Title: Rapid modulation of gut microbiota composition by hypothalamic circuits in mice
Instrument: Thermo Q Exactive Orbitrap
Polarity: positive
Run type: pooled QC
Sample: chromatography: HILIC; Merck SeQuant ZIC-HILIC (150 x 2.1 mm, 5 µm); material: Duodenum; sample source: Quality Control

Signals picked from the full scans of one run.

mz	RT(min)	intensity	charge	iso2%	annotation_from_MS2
141.113	10.33	4.5e6	1	-
90.091	10.33	4.1e6	-	-
128.071	10.33	2.0e6	-	-	C6H10NO2+
95.060	10.38	8.7e6	1	-	C5H7N2+
83.060	10.43	8.5e7	1	-
72.081	10.43	3.6e6	-	-
255.097	10.43	3.3e6	-	-	Nicotinamide riboside, C11H15N2O5 [M]+
175.108	10.43	2.8e6	-	-	Gly-Val, C7H14N2O3 [M+H]+
162.112	10.48	6.5e8	1	1	C7H16NO3+
368.094	10.48	7.9e6	-	-
79.989	10.48	5.3e6	-	-
262.128	10.48	3.9e6	-	-	CAR 4:1;O2, C11H19NO6 [M+H]+
267.134	10.48	3.1e6	-	-
163.110	10.48	2.2e6	-	-
83.060	10.54	7.9e7	1	-
125.938	10.54	3.2e7	-	-
86.909	10.54	1.5e7	-	-
127.935	10.54	1.3e7	-	-
127.123	10.54	9.8e6	1	-
81.988	10.54	5.6e6	-	-
124.100	10.59	4.7e6	-	-
200.068	10.64	2.0e7	1	7	C7H15KNO3+
139.119	10.64	9.8e6	-	-
133.105	10.64	7.9e6	-	-
62.060	10.64	4.0e6	-	-
86.096	10.64	2.8e6	-	-
79.990	10.70	2.5e8	1	10
122.924	10.75	7.4e7	1	16
206.886	10.75	2.8e7	1	21
290.847	10.75	1.6e7	1	26
374.808	10.75	4.1e6	-	-
458.770	10.75	2.3e6	1	42
62.060	10.80	5.0e7	1	-
146.081	10.91	6.3e6	1	-	C6H12NO3+
86.096	10.91	2.9e6	1	-
126.022	10.96	4.0e8	1	5
83.060	10.96	8.1e7	-	-
143.048	10.96	6.9e7	-	-
163.978	10.96	2.6e7	-	-
145.044	10.96	3.2e6	-	-
81.045	11.01	2.0e7	-	-	C4H5N2+
90.091	11.01	3.6e6	-	-
151.061	11.01	2.7e6	-	-	C6H7N4O+
310.176	11.01	2.6e6	1	-
156.072	11.01	2.3e6	-	-
167.090	11.01	2.3e6	-	-
141.066	11.01	2.2e6	-	-
148.004	11.01	2.0e6	-	-
229.155	11.07	8.7e6	1	-
132.066	11.07	7.4e6	1	-
130.086	11.07	3.6e6	1	-	C6H12NO2+
148.097	11.07	3.1e6	1	-
162.076	11.07	2.4e6	-	-	C6H12NO4+
217.129	11.12	1.9e7	-	-
213.123	11.12	2.1e6	-	-
90.055	11.17	1.1e9	1	-
120.066	11.17	8.8e7	1	1	C4H10NO3+
91.058	11.17	3.5e7	1	2
94.062	11.17	2.0e7	-	-
125.076	11.17	1.1e7	-	-
217.118	11.17	4.0e6	-	-	C9H17N2O4+
102.055	11.17	2.8e6	1	-
90.055	11.23	7.8e8	1	-
217.155	11.23	3.4e6	-	-
111.092	11.23	2.5e6	-	-	C6H11N2+
132.077	11.28	2.1e9	1	-
263.146	11.28	1.4e8	1	-	C8H19N6O4+
133.080	11.28	9.0e7	1	-
166.086	11.28	2.5e7	-	-	Phenylalanine, C9H11NO2 [M+H]+
133.074	11.28	2.3e7	1	-
150.058	11.28	1.4e7	-	-	Methionine, C5H11NO2S [M+H]+
74.060	11.28	9.0e6	1	-
120.081	11.28	4.3e6	-	-	C8H10N+
62.060	11.28	3.7e6	-	-
170.032	11.28	3.1e6	-	-
264.143	11.28	2.4e6	-	-
176.113	11.28	2.1e6	-	-
154.059	11.33	6.6e6	-	-
247.058	11.33	3.6e6	-	-
241.154	11.33	3.4e6	1	-	C12H21N2O3+
95.060	11.38	7.4e6	-	-	C5H7N2+
144.102	11.38	2.8e6	-	-	C7H14NO2+
83.060	11.44	6.7e7	-	-
110.027	11.44	2.4e7	-	-
161.092	11.44	9.5e6	-	-	C6H13N2O3+
189.123	11.44	4.3e6	-	-
90.091	11.44	3.4e6	-	-
64.016	11.49	7.4e7	1	-
105.042	11.49	5.6e7	1	-	C4H6N2Na+
265.112	11.49	1.0e7	1	4	Thiamine, C12H17N4OS [M]+
134.019	11.54	2.1e6	-	-
105.042	11.60	1.6e8	1	-	C4H6N2Na+
90.977	11.60	9.5e7	1	-
158.964	11.60	9.5e7	1	1
226.951	11.60	8.6e7	1	1
132.003	11.60	3.5e7	1	-
294.939	11.60	3.2e7	1	1
362.926	11.60	2.1e7	1	2
430.914	11.60	1.3e7	1	2
498.901	11.60	8.2e6	1	2
330.073	11.60	6.3e6	1	-
566.889	11.60	5.5e6	1	-
352.055	11.60	5.2e6	-	-
374.037	11.60	4.5e6	-	-
634.876	11.60	3.2e6	1	-
136.048	11.60	3.1e6	1	-
172.980	11.60	2.8e6	-	-
702.864	11.60	2.3e6	1	6
84.064	11.60	2.2e6	-	-
64.016	11.65	1.8e8	1	-
90.977	11.65	7.4e7	1	1
308.091	11.65	6.2e6	-	-
442.024	11.65	2.3e6	-	-
132.102	11.70	2.9e7	-	-	C6H14NO2+
64.016	11.76	1.1e8	-	-
231.170	11.76	2.7e6	-	-
191.040	11.81	9.1e6	-	-
64.016	11.86	8.1e7	-	-
147.076	11.86	2.5e7	1	-	C5H11N2O3+
120.003	11.86	9.5e6	-	-
130.050	11.86	5.4e6	-	-
255.978	11.86	2.5e6	-	-
76.039	11.92	8.5e7	1	-
79.043	11.92	2.8e6	-	-
117.066	11.92	2.1e6	-	-
81.045	11.97	1.9e7	-	-	C4H5N2+
95.060	11.97	7.5e6	-	-	C5H7N2+
74.060	11.97	3.2e6	-	-
62.060	11.97	2.8e6	-	-
83.060	12.02	6.2e7	-	-
133.061	12.02	3.4e7	-	-
106.050	12.02	2.3e7	1	-
106.050	12.08	2.1e7	1	-
132.077	12.08	7.6e6	1	-
110.057	12.08	2.0e6	-	-
134.045	12.13	9.0e6	1	-	C4H7NO4 [M+H]+
74.060	12.13	2.6e6	-	-
90.055	12.18	3.2e7	-	-
116.071	12.18	1.3e7	-	-
90.091	12.18	5.0e6	-	-
151.061	12.18	4.4e6	-	-	C6H7N4O+
115.070	12.18	3.5e6	-	-
122.084	12.18	2.7e6	-	-
146.081	12.18	2.4e6	1	-	C6H12NO3+
361.183	12.29	6.6e6	-	-	C13H25N6O6+
104.071	12.29	3.0e6	-	-	C4H10NO2+
120.081	12.29	2.5e6	1	-
81.045	12.40	1.8e7	-	-
83.060	12.45	4.6e7	1	-
177.087	12.51	2.8e6	1	-
198.085	12.56	2.8e6	-	-
176.103	12.61	1.9e7	1	-	Citrulline, C6H13N3O3 [M+H]+
159.076	12.61	3.8e6	1	-	C6H11N2O3+
216.063	12.72	3.9e7	1	1
242.115	12.72	2.8e6	1	-
303.145	12.94	4.3e6	1	-
218.113	12.99	2.0e6	-	-
242.115	13.05	2.1e6	-	-
114.066	13.10	1.4e8	1	-	C4H8N3O+
81.045	13.10	1.8e7	-	-
115.069	13.10	6.4e6	-	-
76.039	13.16	9.1e6	-	-
90.055	13.21	3.2e7	-	-
74.060	13.21	6.6e6	1	-
120.065	13.21	6.3e6	-	-
90.091	13.21	4.5e6	-	-
146.081	13.21	2.1e6	-	-
269.161	13.26	1.2e7	1	-
74.060	13.26	8.3e6	1	-
95.060	13.31	6.8e6	-	-	C5H7N2+
83.060	13.37	8.5e7	1	-
258.110	13.48	7.7e8	1	1
515.213	13.48	4.7e7	1	4	C16H41N2O12P2+
537.195	13.48	4.1e6	1	4	C16H40N2NaO12P2+
772.315	13.48	3.6e6	1	-
124.999	13.48	2.4e6	-	-
296.065	13.48	2.4e6	-	-	C8H20NO6P [M+K]+
259.108	13.48	2.2e6	-	-
280.092	13.53	1.2e7	1	-	Glycero-3-phosphocholine, C8H20NO6P [M+Na]+
258.121	13.53	3.1e6	-	-
166.086	13.58	1.2e7	-	-	Phenylalanine, C9H11NO2 [M+H]+
120.065	13.58	5.5e6	-	-
83.060	13.64	7.5e7	-	-
132.102	13.64	2.0e7	-	-	C6H14NO2+
150.058	13.64	4.3e6	-	-	Methionine, C5H11NO2S [M+H]+
151.061	13.64	3.7e6	1	-	C6H7N4O+
104.071	13.64	3.2e6	-	-
137.046	13.64	2.2e6	-	-
132.077	13.69	2.5e6	-	-
81.045	13.91	1.7e7	-	-	C4H5N2+
83.060	13.96	5.8e7	-	-
90.091	13.96	4.1e6	-	-
64.016	13.96	2.5e6	-	-
90.055	14.23	1.3e7	-	-
105.042	14.23	2.1e6	-	-
90.091	14.33	3.3e6	-	-
184.073	14.60	3.6e8	1	1	C5H15NO4P+
83.060	14.60	7.8e7	1	-
367.139	14.60	4.7e7	1	2
206.055	14.60	5.3e6	1	-
550.205	14.60	5.2e6	1	4
95.060	14.81	6.3e6	-	-	C5H7N2+
198.124	14.81	2.8e6	-	-	C9H16N3O2+
81.045	14.86	1.7e7	-	-	C4H5N2+
255.145	14.86	5.8e6	1	-
64.016	14.86	2.1e6	-	-
203.150	14.92	6.8e6	1	-	C8H19N4O2+
90.055	14.97	9.7e6	-	-
90.091	15.08	4.6e6	-	-
100.076	15.08	2.0e6	-	-
132.077	15.29	7.6e6	1	-
90.091	15.34	4.7e6	-	-
151.061	15.34	3.3e6	-	-	C6H7N4O+
137.046	15.34	2.0e6	-	-
83.060	15.40	5.7e7	-	-
292.202	15.50	4.3e6	1	-	C16H26N3O2+
260.197	15.56	3.6e6	1	-	H-Lys-Leu-OH, C12H25N3O3 [M+H]+
288.203	15.56	2.7e6	1	-
90.055	15.72	9.1e6	-	-
81.045	15.87	1.5e7	-	-
170.092	15.93	4.1e6	1	-
260.197	15.98	3.1e6	1	-	C12H26N3O3+
83.060	16.04	5.2e7	-	-
259.086	16.04	2.8e6	1	-	C9H15N4O3S+
156.077	16.14	8.6e7	1	-
165.088	16.14	2.2e7	-	-
110.071	16.14	3.2e6	1	-	C5H8N3+
83.060	16.19	6.1e7	-	-
64.016	16.19	2.3e6	-	-
111.055	16.46	2.6e6	1	-
175.144	16.46	2.0e6	1	-	C8H19N2O2+
175.119	16.52	7.1e7	1	-
185.127	16.52	3.7e6	-	-
81.045	16.57	1.5e7	-	-
118.086	16.62	6.5e6	-	-
116.071	16.62	3.6e6	-	-
227.114	16.79	4.8e6	1	-	C9H15N4O3+
90.055	16.89	1.6e7	-	-
76.039	16.89	2.6e6	-	-
147.113	16.94	4.8e7	1	-
130.086	16.94	7.4e6	1	-	C6H12NO2+
179.128	16.94	6.0e6	2	-
95.060	16.94	4.8e6	-	-	C5H7N2+
155.127	16.94	3.2e6	-	-
357.249	16.94	2.1e6	1	-
90.091	17.00	4.6e6	-	-
64.016	17.05	2.2e6	-	-
90.091	17.27	4.5e6	-	-
64.016	17.27	2.6e6	-	-
105.042	17.27	2.3e6	-	-	C4H6N2Na+
133.097	17.32	3.6e6	1	-
116.071	17.32	3.5e6	-	-
81.045	17.37	1.4e7	1	1
189.160	17.37	5.8e6	1	-	Nepsilon,nepsilon,nepsilon-trimethyllysine, C9H20N2O2 [M+H]+
100.076	17.37	2.1e6	-	-
81.045	17.64	1.3e7	-	-
83.060	17.86	4.9e7	-	-
151.061	17.91	3.0e6	-	-	C6H7N4O+
246.156	17.91	2.4e6	1	-	C9H20N5O3+
151.625	18.02	6.1e6	2	-
90.091	18.07	4.9e6	-	-
83.060	18.13	4.9e7	-	-
276.166	18.13	2.3e6	1	-
189.134	18.18	3.7e6	1	-
151.061	18.29	2.5e6	-	-	C6H7N4O+
81.045	18.40	1.3e7	-	-
248.160	18.45	2.5e6	1	-
83.060	18.61	4.5e7	-	-
95.060	18.61	4.4e6	-	-	C5H7N2+
100.076	18.61	2.2e6	-	-
100.076	18.82	2.0e6	-	-
126.103	19.14	3.2e6	1	-	C6H12N3+
90.055	19.20	6.6e6	-	-
188.176	19.41	4.5e6	1	-	C9H22N3O+
100.076	19.41	2.1e6	-	-
95.060	19.57	3.8e6	-	-	C5H7N2+
90.091	19.62	4.2e6	-	-
151.061	19.62	2.6e6	-	-	C6H7N4O+
83.060	19.84	3.7e7	-	-
90.055	19.89	5.8e6	-	-
81.045	19.94	1.2e7	-	-
90.091	19.94	4.4e6	-	-
105.042	19.94	2.0e6	-	-	C4H6N2Na+
83.060	20.00	4.3e7	-	-
112.087	20.00	1.3e7	1	-
100.076	20.00	2.2e6	-	-
116.071	20.05	2.8e6	-	-
90.055	20.26	6.8e6	-	-
83.060	20.32	4.2e7	1	-
116.071	20.48	5.1e6	-	-
167.013	20.48	3.3e6	1	-
151.061	20.48	2.3e6	-	-	C6H7N4O+
81.045	20.53	1.2e7	-	-	C4H5N2+
64.016	20.53	2.4e6	-	-
83.060	20.69	3.8e7	-	-
90.091	20.69	3.7e6	-	-
64.016	21.01	2.1e6	-	-
90.091	21.07	4.2e6	-	-
83.060	21.28	4.4e7	-	-
81.045	21.28	1.2e7	-	-
90.055	21.28	4.2e6	-	-
81.045	21.39	1.2e7	-	-
100.076	21.39	2.4e6	-	-
90.091	21.50	4.5e6	-	-
83.060	21.71	5.7e7	1	-
90.055	21.71	5.6e7	1	-
132.102	21.71	3.3e7	1	-
118.086	21.71	1.8e7	1	-
116.071	21.71	8.9e6	1	1
89.107	21.71	4.5e6	1	-
95.060	21.71	4.5e6	-	-	C5H7N2+
139.119	21.71	3.2e6	-	-
105.042	21.71	3.0e6	-	-	C4H6N2Na+
72.081	21.71	2.6e6	1	-
104.071	21.71	2.4e6	1	-
122.084	21.71	2.3e6	-	-
83.060	22.19	4.1e7	-	-
90.055	22.35	1.1e7	-	-
83.060	22.51	3.7e7	1	-
90.091	22.51	4.2e6	-	-
114.066	22.88	2.7e7	-	-
95.060	22.88	4.1e6	-	-	C5H7N2+
151.061	22.88	2.5e6	-	-	C6H7N4O+
100.076	22.88	2.3e6	-	-	C5H10NO+
81.045	22.94	1.2e7	-	-
90.091	22.94	4.7e6	-	-
90.055	22.99	7.2e6	-	-
132.102	22.99	6.8e6	-	-	C6H14NO2+
116.071	22.99	2.7e6	-	-
83.060	23.20	4.2e7	1	-	C4H7N2+
95.060	23.42	4.1e6	-	-	C5H7N2+
83.060	23.63	3.9e7	-	-
95.060	23.63	3.6e6	-	-
81.045	23.74	9.9e6	-	-
64.016	23.84	2.2e6	-	-
90.055	23.95	1.3e7	1	-
132.102	23.95	9.0e6	-	-	C6H14NO2+
83.060	24.00	4.3e7	-	-
64.016	24.22	2.2e6	-	-
83.060	24.43	3.9e7	1	-
100.076	24.48	2.1e6	-	-
114.066	24.54	2.6e7	-	-
95.060	24.54	4.8e6	-	-	C5H7N2+
90.055	24.59	1.1e7	-	-
116.071	24.59	2.6e6	-	-
83.060	24.64	5.0e7	1	-
118.086	24.64	4.4e6	-	-	C5H12NO2+
64.016	24.70	2.8e6	-	-
105.042	24.91	2.5e6	1	-	C4H6N2Na+
100.076	24.91	2.4e6	-	-
95.060	24.96	4.9e6	-	-	C5H7N2+
151.061	25.12	2.3e6	-	-	C6H7N4O+
81.045	25.18	1.3e7	-	-
81.045	25.28	1.4e7	-	-
90.055	25.28	2.7e6	-	-
64.016	25.28	2.3e6	-	-
83.060	25.39	5.0e7	-	-
95.060	25.66	5.8e6	-	-	C5H7N2+
84.064	25.71	2.6e6	-	-
64.016	25.71	2.3e6	-	-
81.045	25.76	1.6e7	-	-	C4H5N2+
90.055	25.76	4.5e6	-	-
90.091	25.92	5.0e6	-	-
100.076	25.92	2.5e6	-	-
118.086	26.09	2.8e6	-	-	C5H12NO2+
90.055	26.25	5.0e6	-	-
81.045	26.30	1.7e7	-	-	C4H5N2+
90.091	26.30	5.0e6	-	-
83.060	26.35	5.6e7	1	-
95.060	26.35	6.6e6	-	-	C5H7N2+
84.064	26.35	2.9e6	-	-
64.016	26.35	2.4e6	-	-
105.042	26.35	2.4e6	-	-	C4H6N2Na+
83.060	26.62	5.8e7	-	-
95.060	26.62	7.0e6	-	-
100.076	26.62	2.6e6	-	-	C5H10NO+
90.091	26.73	5.1e6	-	-
95.060	26.94	7.3e6	-	-	C5H7N2+
132.102	27.05	1.4e7	1	-	C6H14NO2+
90.055	27.05	1.3e7	1	-
118.086	27.05	7.2e6	-	-	C5H12NO2+
90.091	27.05	5.8e6	-	-
116.071	27.05	3.5e6	-	-
64.016	27.05	2.6e6	-	-
76.039	27.05	2.5e6	1	-
83.060	27.10	7.1e7	1	-
64.016	27.27	2.1e6	-	-
83.060	27.48	8.1e7	1	-
81.045	27.48	2.0e7	1	-	C4H5N2+
100.076	27.48	3.4e6	1	-	C5H10NO+
64.016	27.48	2.3e6	-	-
90.091	27.53	5.6e6	-	-
151.061	27.85	2.4e6	-	-	C6H7N4O+
132.102	28.28	5.5e6	-	-
90.091	28.28	5.4e6	-	-
84.081	28.28	2.7e6	-	-	C5H10N+
116.071	28.28	2.0e6	-	-	C5H10NO2+
95.060	28.33	8.5e6	-	-	C5H7N2+
90.055	28.33	3.9e6	-	-
81.045	28.38	1.9e7	-	-	C4H5N2+
